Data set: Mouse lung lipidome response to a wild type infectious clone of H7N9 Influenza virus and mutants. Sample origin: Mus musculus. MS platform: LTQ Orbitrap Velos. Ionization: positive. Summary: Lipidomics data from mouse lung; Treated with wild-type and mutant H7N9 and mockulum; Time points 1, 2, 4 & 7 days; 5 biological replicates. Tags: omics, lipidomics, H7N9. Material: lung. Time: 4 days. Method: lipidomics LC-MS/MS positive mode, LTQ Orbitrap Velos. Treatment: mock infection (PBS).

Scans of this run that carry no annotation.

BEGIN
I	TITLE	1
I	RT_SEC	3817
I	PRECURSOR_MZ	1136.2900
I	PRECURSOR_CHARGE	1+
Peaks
283.126 [26]
325.125 [28]
341.065 [25]
343.166 [35]
355.114 [43]
357.128 [100]
358.156 [34]
359.113 [36]
371.188 [40]
372.100 [26]
373.219 [78]
375.082 [33]
431.133 [39]
432.194 [51]
433.166 [26]
446.082 [29]
447.177 [45]
448.224 [44]
END

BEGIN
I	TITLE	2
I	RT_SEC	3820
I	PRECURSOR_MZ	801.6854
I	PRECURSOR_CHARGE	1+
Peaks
184.041 [100]
185.006 [3]
518.430 [6]
519.410 [7]
536.541 [6]
537.436 [6]
544.453 [9]
545.478 [15]
562.454 [4]
563.462 [6]
573.520 [4]
577.600 [6]
578.563 [10]
660.650 [17]
758.569 [2]
782.805 [2]
783.768 [26]
801.687 [6]
END

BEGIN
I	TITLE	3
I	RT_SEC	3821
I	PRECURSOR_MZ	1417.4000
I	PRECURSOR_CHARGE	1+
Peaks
786.954 [40]
799.453 [12]
845.692 [62]
870.698 [35]
871.511 [55]
893.716 [31]
964.781 [40]
1027.349 [42]
1201.045 [39]
1207.672 [45]
1285.254 [33]
1293.225 [48]
1347.234 [17]
1357.869 [82]
1399.724 [100]
END

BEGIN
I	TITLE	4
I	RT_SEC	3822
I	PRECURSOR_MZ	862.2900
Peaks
206.985 [10]
237.018 [100]
311.059 [14]
355.089 [9]
371.041 [11]
385.109 [6]
445.101 [9]
459.125 [6]
655.625 [9]
677.599 [16]
678.656 [6]
679.690 [10]
720.748 [6]
775.582 [15]
802.659 [88]
803.632 [78]
843.787 [6]
844.816 [6]
END

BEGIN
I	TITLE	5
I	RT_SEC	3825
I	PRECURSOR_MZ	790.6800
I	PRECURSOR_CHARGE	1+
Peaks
184.057 [100]
185.024 [11]
185.980 [3]
605.590 [17]
649.571 [7]
666.713 [3]
747.603 [4]
771.779 [2]
772.838 [6]
790.682 [5]
END

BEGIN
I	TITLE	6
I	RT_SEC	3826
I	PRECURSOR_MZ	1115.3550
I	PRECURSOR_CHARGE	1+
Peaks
340.956 [36]
355.114 [61]
429.262 [30]
430.183 [35]
431.203 [48]
504.063 [31]
637.164 [71]
809.777 [37]
965.171 [37]
999.622 [38]
1039.265 [100]
1053.199 [38]
1056.667 [35]
1058.270 [43]
1067.343 [39]
1085.152 [30]
1098.146 [49]
1099.190 [47]
END

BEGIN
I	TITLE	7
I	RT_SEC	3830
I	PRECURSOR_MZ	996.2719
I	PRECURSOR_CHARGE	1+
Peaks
237.015 [100]
238.024 [33]
266.927 [5]
311.050 [12]
312.061 [5]
355.090 [9]
356.098 [5]
371.068 [8]
372.154 [6]
385.200 [6]
429.154 [5]
430.219 [5]
445.209 [4]
446.151 [5]
460.204 [7]
608.245 [8]
835.744 [16]
978.929 [7]
END

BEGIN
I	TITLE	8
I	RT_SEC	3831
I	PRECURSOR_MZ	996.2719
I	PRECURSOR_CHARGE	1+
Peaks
207.007 [5]
237.027 [100]
281.039 [7]
311.086 [15]
341.072 [5]
355.124 [12]
371.062 [9]
385.174 [6]
429.089 [14]
445.133 [8]
459.231 [6]
503.114 [5]
519.200 [4]
533.246 [4]
607.244 [7]
681.296 [5]
978.008 [5]
978.930 [4]
END

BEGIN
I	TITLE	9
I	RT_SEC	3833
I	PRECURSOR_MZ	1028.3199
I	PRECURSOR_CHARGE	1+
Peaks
163.061 [5]
223.064 [4]
237.079 [100]
238.080 [23]
239.076 [14]
311.099 [5]
670.856 [2]
END

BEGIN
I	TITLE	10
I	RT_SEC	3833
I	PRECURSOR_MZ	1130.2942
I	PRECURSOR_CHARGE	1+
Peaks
109.911 [5]
149.045 [15]
212.882 [5]
221.082 [6]
223.064 [14]
225.042 [13]
266.997 [9]
281.051 [28]
285.009 [48]
299.062 [38]
341.018 [37]
355.070 [100]
359.028 [45]
429.091 [7]
620.322 [5]
687.164 [5]
701.310 [6]
797.682 [6]
END

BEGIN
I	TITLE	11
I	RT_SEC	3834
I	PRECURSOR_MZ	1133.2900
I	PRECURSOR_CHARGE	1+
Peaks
266.972 [34]
341.042 [34]
342.043 [36]
343.087 [23]
355.114 [100]
356.094 [48]
357.051 [45]
371.101 [46]
372.159 [51]
373.138 [35]
429.172 [58]
430.174 [38]
431.191 [26]
445.263 [37]
446.172 [46]
447.183 [59]
448.104 [33]
504.177 [24]
END

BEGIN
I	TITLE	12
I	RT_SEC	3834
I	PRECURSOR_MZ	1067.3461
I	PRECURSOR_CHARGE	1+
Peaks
417.362 [30]
431.463 [23]
635.610 [22]
684.208 [25]
757.799 [22]
786.020 [39]
801.479 [25]
823.865 [21]
828.260 [24]
944.144 [32]
955.671 [33]
979.850 [18]
1007.046 [27]
1008.396 [22]
1011.750 [71]
1030.990 [32]
1049.030 [100]
1049.928 [58]
END

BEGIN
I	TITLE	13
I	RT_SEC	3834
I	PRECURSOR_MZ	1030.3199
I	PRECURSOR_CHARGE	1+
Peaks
112.074 [3]
149.863 [3]
163.061 [7]
223.064 [4]
237.079 [100]
238.080 [44]
239.076 [36]
240.076 [8]
260.916 [3]
292.707 [2]
311.101 [4]
337.284 [3]
452.861 [2]
760.329 [3]
820.565 [2]
904.889 [3]
983.815 [3]
END

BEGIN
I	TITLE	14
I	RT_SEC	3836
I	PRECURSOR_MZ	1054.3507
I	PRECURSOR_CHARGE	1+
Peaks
250.893 [3]
359.138 [4]
366.242 [4]
417.335 [3]
429.227 [4]
471.495 [4]
530.502 [3]
584.542 [3]
607.165 [4]
660.598 [3]
764.795 [3]
837.809 [8]
908.708 [5]
974.260 [5]
977.330 [100]
1005.603 [6]
1036.076 [7]
1037.108 [8]
END

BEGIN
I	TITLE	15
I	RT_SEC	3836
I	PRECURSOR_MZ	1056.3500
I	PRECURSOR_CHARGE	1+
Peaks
266.006 [5]
341.067 [15]
430.253 [5]
488.385 [12]
549.214 [8]
593.300 [5]
649.598 [9]
713.543 [5]
726.455 [5]
756.640 [7]
762.771 [5]
765.432 [7]
844.545 [5]
900.175 [9]
979.332 [100]
995.992 [10]
1038.178 [22]
1039.161 [16]
END

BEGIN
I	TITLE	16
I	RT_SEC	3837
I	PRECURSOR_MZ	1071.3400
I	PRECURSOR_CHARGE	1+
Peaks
267.002 [37]
267.963 [26]
281.199 [23]
341.071 [72]
342.100 [27]
355.091 [59]
356.116 [59]
371.112 [100]
372.138 [52]
416.010 [24]
430.189 [36]
445.140 [55]
446.152 [70]
519.426 [25]
520.265 [51]
681.548 [29]
1011.954 [45]
1015.792 [28]
END

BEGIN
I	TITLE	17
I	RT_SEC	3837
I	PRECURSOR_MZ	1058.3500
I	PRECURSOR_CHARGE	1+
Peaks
326.304 [10]
413.452 [8]
433.261 [22]
649.775 [8]
650.779 [14]
652.695 [14]
741.688 [14]
744.772 [16]
776.750 [14]
797.805 [8]
836.712 [19]
846.694 [9]
927.204 [8]
980.773 [12]
981.411 [100]
988.847 [8]
1039.955 [8]
1040.938 [21]
END

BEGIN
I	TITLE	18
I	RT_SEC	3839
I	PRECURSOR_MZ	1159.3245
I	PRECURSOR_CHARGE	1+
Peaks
267.958 [23]
281.092 [24]
341.002 [61]
355.088 [59]
356.142 [100]
357.117 [24]
358.143 [36]
371.118 [24]
372.207 [22]
429.090 [74]
430.156 [24]
446.183 [26]
447.237 [50]
835.455 [41]
999.018 [24]
1080.200 [29]
1112.279 [95]
1143.149 [27]
END

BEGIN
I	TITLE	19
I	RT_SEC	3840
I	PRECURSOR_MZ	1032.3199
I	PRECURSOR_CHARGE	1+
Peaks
163.060 [7]
223.063 [7]
225.045 [6]
225.060 [6]
228.282 [7]
237.079 [100]
238.079 [57]
239.076 [86]
240.077 [25]
241.073 [6]
313.095 [8]
338.905 [6]
349.117 [6]
435.029 [6]
508.522 [6]
650.440 [6]
677.426 [6]
961.678 [6]
END

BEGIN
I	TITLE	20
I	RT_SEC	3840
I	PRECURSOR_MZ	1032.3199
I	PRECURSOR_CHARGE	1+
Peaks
236.992 [4]
238.002 [2]
238.974 [4]
981.363 [3]
982.514 [15]
983.280 [100]
984.029 [3]
END

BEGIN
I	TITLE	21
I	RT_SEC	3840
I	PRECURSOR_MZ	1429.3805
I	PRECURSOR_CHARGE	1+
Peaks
429.115 [100]
431.297 [91]
1055.246 [40]
1395.222 [88]
1413.243 [74]
END

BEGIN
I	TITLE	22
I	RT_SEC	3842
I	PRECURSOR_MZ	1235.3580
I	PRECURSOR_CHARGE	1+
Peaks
355.252 [34]
356.106 [33]
387.293 [34]
429.148 [35]
553.261 [53]
613.193 [49]
838.119 [60]
1046.225 [32]
1185.865 [92]
1186.907 [93]
1187.510 [100]
1201.512 [49]
1202.453 [91]
1204.333 [59]
1204.973 [41]
1206.144 [57]
1218.234 [43]
1220.403 [88]
END

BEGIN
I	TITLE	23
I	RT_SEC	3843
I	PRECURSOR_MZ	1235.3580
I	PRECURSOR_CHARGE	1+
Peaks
356.050 [31]
429.123 [23]
504.206 [28]
600.602 [41]
764.690 [24]
817.712 [26]
829.295 [41]
910.775 [24]
946.412 [36]
947.635 [24]
1016.127 [24]
1030.955 [29]
1050.967 [32]
1185.596 [75]
1186.343 [52]
1199.585 [40]
1217.686 [100]
1219.327 [30]
END

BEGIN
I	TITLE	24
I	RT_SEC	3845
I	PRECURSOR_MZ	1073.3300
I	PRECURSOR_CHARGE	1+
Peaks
281.204 [28]
341.096 [70]
355.195 [61]
356.064 [25]
357.105 [22]
358.148 [19]
371.119 [100]
429.152 [40]
430.090 [33]
431.070 [24]
432.232 [21]
445.201 [24]
446.083 [37]
447.139 [34]
448.122 [22]
522.137 [18]
1055.086 [31]
1055.895 [17]
END

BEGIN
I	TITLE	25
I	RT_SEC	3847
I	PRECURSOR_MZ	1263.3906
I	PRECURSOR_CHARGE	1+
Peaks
281.027 [29]
283.178 [14]
341.025 [24]
343.116 [9]
355.190 [55]
357.144 [22]
401.013 [20]
415.271 [11]
429.324 [66]
430.134 [72]
447.343 [14]
503.154 [54]
504.054 [14]
505.285 [22]
1132.938 [21]
1171.410 [16]
1187.337 [100]
1201.315 [52]
END

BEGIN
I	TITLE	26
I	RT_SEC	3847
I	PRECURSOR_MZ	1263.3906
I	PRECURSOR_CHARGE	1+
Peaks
281.126 [34]
324.964 [20]
341.025 [19]
342.102 [15]
354.985 [32]
356.163 [42]
369.081 [12]
371.174 [14]
429.224 [100]
430.087 [65]
430.880 [12]
503.133 [50]
504.154 [12]
963.412 [10]
1185.019 [17]
1186.323 [49]
1189.992 [14]
1200.373 [23]
END

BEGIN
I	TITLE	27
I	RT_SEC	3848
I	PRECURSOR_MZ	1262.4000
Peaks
281.098 [20]
325.073 [6]
341.035 [43]
355.161 [79]
371.094 [10]
429.085 [100]
445.172 [13]
503.044 [48]
503.834 [4]
577.059 [4]
889.244 [5]
946.606 [5]
1100.225 [5]
1169.566 [6]
1183.879 [5]
1184.675 [7]
1185.406 [40]
1199.368 [30]
END

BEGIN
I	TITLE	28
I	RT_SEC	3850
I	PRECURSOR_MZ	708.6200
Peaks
409.342 [64]
410.031 [2]
411.359 [6]
435.366 [3]
437.365 [93]
438.058 [4]
463.432 [4]
547.527 [7]
575.541 [100]
663.436 [29]
691.599 [29]
END

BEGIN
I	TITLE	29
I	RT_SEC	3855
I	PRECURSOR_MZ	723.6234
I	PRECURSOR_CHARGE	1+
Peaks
184.029 [16]
328.863 [17]
364.381 [25]
383.382 [11]
461.333 [13]
599.553 [99]
608.462 [13]
625.653 [65]
660.883 [22]
664.505 [15]
666.728 [21]
677.126 [13]
677.804 [11]
678.602 [17]
681.671 [12]
688.619 [34]
705.667 [100]
706.545 [57]
END

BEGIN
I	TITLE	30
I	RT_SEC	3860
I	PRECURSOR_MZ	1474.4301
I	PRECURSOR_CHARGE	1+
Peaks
356.966 [15]
430.103 [6]
599.521 [22]
611.401 [24]
683.338 [19]
855.406 [9]
857.495 [13]
873.572 [100]
874.689 [39]
875.425 [87]
877.804 [4]
885.917 [12]
1418.039 [4]
1456.999 [12]
END
